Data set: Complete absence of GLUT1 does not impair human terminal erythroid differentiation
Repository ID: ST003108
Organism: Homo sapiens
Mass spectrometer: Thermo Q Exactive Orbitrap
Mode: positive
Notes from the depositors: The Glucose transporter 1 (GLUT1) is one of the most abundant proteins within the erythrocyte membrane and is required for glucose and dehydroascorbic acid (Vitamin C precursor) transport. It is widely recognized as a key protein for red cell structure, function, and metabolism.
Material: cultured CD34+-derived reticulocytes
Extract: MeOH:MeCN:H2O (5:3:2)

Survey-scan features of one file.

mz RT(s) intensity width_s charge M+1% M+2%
96.5154 102 1.9e4 9 - - -
109.0653 102 1.7e4 4 - - -
125.9643 102 1.6e4 54 - - -
167.0128 102 1.4e4 8 - - -
138.9801 102 1.4e4 6 - - -
195.9935 102 1.4e4 47 - - -
180.1019 102 4.6e4 3 - - -
779.8829 103 2.5e5 1 - - -
140.0707 103 1.2e5 2 - - -
110.0605 103 6.1e4 2 - - -
195.0765 103 5.9e4 2 - - -
143.1067 103 5.6e4 2 - - -
183.0990 103 5.0e4 2 - - -
151.0242 103 4.9e4 3 - - -
382.2716 103 1.9e4 2 - - -
99.0810 103 1.2e5 3 - - -
152.0707 103 1.1e5 3 - - -
97.0654 103 9.9e4 2 - - -
144.0656 103 8.7e4 12 - - -
135.1017 103 6.0e4 1 - - -
225.1096 103 5.0e4 2 - - -
168.0656 103 5.0e4 2 - - -
119.0140 103 2.7e4 6 - - -
107.0860 103 2.5e4 4 - - -
138.0550 104 2.4e5 1 - - -
159.0837 104 1.9e5 5 - - -
258.0973 104 7.1e4 2 - - -
166.0500 104 2.5e5 2 - - -
198.0762 104 1.0e5 4 - - -
658.8299 104 9.3e4 1 - - -
687.7284 104 3.5e4 2 - - -
688.4100 104 2.3e5 1 - - -
757.2012 104 2.3e5 2 - - -
688.4561 104 2.3e5 1 - - -
658.4805 104 2.1e5 1 - - -
688.6389 104 2.1e5 1 1 14 -
658.7414 104 2.0e5 1 - - -
757.5016 104 2.0e5 1 - - -
658.7863 104 1.9e5 2 - - -
631.2531 104 1.9e5 1 - - -
631.1699 104 1.8e5 1 - - -
757.1520 104 1.5e5 2 - - -
631.3365 104 1.2e5 3 - - -
688.3647 104 1.1e5 2 - - -
757.5524 104 1.1e5 2 - - -
631.1272 104 9.6e4 1 - - -
688.3215 104 8.8e4 1 2 106 -
658.6548 105 2.5e5 2 - - -
721.1919 105 2.4e5 2 - - -
721.2881 105 2.3e5 2 - - -
757.3027 105 2.1e5 2 - - -
688.5478 105 2.1e5 2 - - -
684.6835 105 2.0e5 1 - - -
721.1451 105 1.9e5 2 - - -
721.3827 105 1.9e5 2 - - -
721.4315 105 1.9e5 2 - - -
684.4819 105 1.6e5 1 - - -
684.5822 105 1.5e5 1 - - -
757.4027 105 1.5e5 2 - - -
436.2118 105 1.3e5 1 - - -
631.0868 105 1.2e5 1 3 80 -
91.0397 105 9.9e4 2 - - -
212.1185 105 8.8e4 1 - - -
760.3125 105 8.3e4 2 3 121 -
658.9611 105 6.0e4 3 - - -
756.5887 105 5.6e4 2 - - -
760.7570 105 5.4e4 2 - - -
462.1907 105 5.1e4 2 - - -
189.1487 105 3.2e4 2 - - -
136.0758 105 2.7e4 8 - - -
434.1959 105 2.3e5 1 - - -
797.0543 105 2.1e5 2 - - -
797.0018 105 1.2e5 2 - - -
210.1102 105 1.2e5 1 - - -
171.1381 105 1.2e5 2 - - -
841.3373 105 1.1e5 2 - - -
757.4521 105 1.0e5 2 - - -
797.3185 105 9.8e4 1 - - -
170.1178 105 9.6e4 1 - - -
841.2212 105 8.8e4 1 - - -
841.5007 105 6.8e4 3 - - -
797.4728 105 6.2e4 3 - - -
211.1307 105 4.3e4 3 - - -
90.0086 105 3.9e4 9 - - -
239.1755 105 3.2e4 3 - - -
118.0323 106 1.1e5 5 - - -
363.2376 106 8.7e4 3 - - -
377.1343 106 6.6e4 2 - - -
841.5610 106 3.5e4 2 - - -
90.5266 106 2.0e5 3 - - -
251.1026 106 1.2e5 2 - - -
102.0919 106 1.2e5 3 - - -
209.1146 106 4.6e4 3 - - -
80.9487 106 4.1e4 2 - - -
125.0599 106 3.4e4 7 - - -
213.1418 106 2.2e5 3 - - -
194.0813 106 1.3e5 2 - - -
154.0863 106 1.1e5 2 - - -
319.1287 106 6.8e4 2 - - -
227.1277 106 5.3e4 2 - - -
209.0784 106 5.0e4 2 - - -
157.0862 106 4.8e4 2 - - -
223.0938 106 3.0e4 7 - - -
225.1096 106 2.7e4 2 - - -
123.1171 107 2.5e5 2 - - -
124.0760 107 2.4e5 2 - - -
385.2195 107 2.1e5 3 1 22 -
301.1180 107 1.0e5 5 - - -
107.0860 107 9.7e4 2 - - -
183.1017 107 9.1e4 3 - - -
111.0809 107 8.2e4 4 - - -
470.1316 107 7.7e4 2 2 46 -
76.0402 107 6.9e4 3 - - -
255.1201 107 6.8e4 3 - - -
474.6756 107 6.6e4 3 - - -
123.0406 107 6.5e4 6 - - -
302.1020 107 6.2e4 2 - - -
169.0859 107 5.1e4 6 - - -
345.2270 107 5.1e4 2 - - -
81.5214 107 1.7e5 6 - - -
110.5221 107 8.9e4 3 - - -
257.1677 107 8.0e4 2 - - -
123.0807 107 6.9e4 7 - - -
131.1180 107 4.0e4 12 - - -
100.0118 107 3.2e4 10 - - -
251.1250 107 2.3e4 10 - - -
372.1009 107 2.3e4 7 - - -
281.1358 107 2.0e4 3 - - -
144.0807 108 2.3e5 1 - - -
171.5303 108 1.6e5 1 - - -
469.1231 108 1.6e5 3 2 45 -
117.0575 108 1.5e5 1 - - -
211.0864 108 1.4e5 1 - - -
142.0651 108 1.3e5 1 - - -
160.0756 108 1.1e5 1 - - -
73.5327 108 9.9e4 5 - - -
300.0637 108 9.8e4 1 - - -
172.1331 108 9.7e4 2 - - -
570.2470 108 9.5e4 1 - - -
300.0425 108 8.7e4 1 - - -
342.0531 108 8.6e4 1 - - -
261.0330 108 8.3e4 1 - - -
88.5098 108 7.0e4 6 - - -
779.6102 108 6.6e4 2 - - -
90.0091 108 6.4e4 6 - - -
890.6450 108 6.3e4 3 - - -
116.1073 108 5.7e4 5 - - -
223.1804 108 4.2e4 3 - - -
154.9668 108 4.0e4 8 - - -
165.9829 108 3.9e4 9 - - -
295.1513 108 3.8e4 2 - - -
149.1325 108 3.7e4 12 - - -
149.9879 108 3.2e4 6 - - -
179.1066 108 2.9e4 8 - - -
172.5305 108 2.3e5 1 - - -
584.2629 108 2.3e5 1 - - -
259.0373 108 2.2e5 1 - - -
145.1042 108 1.4e5 11 - - -
89.0090 108 1.3e5 7 - - -
441.2453 108 1.2e5 3 - - -
173.5283 108 1.1e5 1 - - -
155.1066 108 9.6e4 3 - - -
80.0503 108 8.1e4 16 - - -
344.0530 108 7.8e4 1 - - -
91.0092 108 7.7e4 6 - - -
279.1588 108 7.5e4 6 - - -
68.9944 108 7.5e4 6 - - -
69.9945 108 7.3e4 7 - - -
155.0702 108 6.4e4 2 - - -
196.0603 108 6.1e4 2 - - -
99.0142 108 5.1e4 2 - - -
307.0452 108 4.7e4 2 - - -
84.0451 108 4.1e4 5 - - -
261.0876 108 3.7e4 8 - - -
151.0754 108 3.6e4 2 - - -
230.1398 108 3.5e4 5 - - -
91.0579 108 3.2e4 7 - - -
185.1536 108 3.1e4 3 - - -
181.1222 108 2.9e4 12 - - -
94.5461 108 2.8e4 6 - - -
86.0608 108 2.6e4 7 - - -
445.1194 108 2.6e4 16 - - -
142.1106 108 2.5e4 9 - - -
94.0457 108 1.8e5 8 - - -
112.9671 108 1.1e5 9 - - -
380.2557 108 8.1e4 13 - - -
127.0756 108 6.8e4 4 - - -
113.0601 108 6.1e4 4 - - -
153.0910 108 5.1e4 8 - - -
88.0049 108 4.8e4 8 - - -
141.0910 108 4.6e4 16 - - -
158.0600 108 2.8e4 6 - - -
101.0602 108 2.6e4 7 - - -
217.9566 108 2.4e4 4 - - -
102.0344 109 1.6e5 7 - - -
273.1669 109 1.3e5 2 - - -
110.5221 109 1.0e5 2 - - -
251.1851 109 8.5e4 2 - - -
125.0963 109 8.0e4 7 - - -
211.0938 109 5.2e4 1 - - -
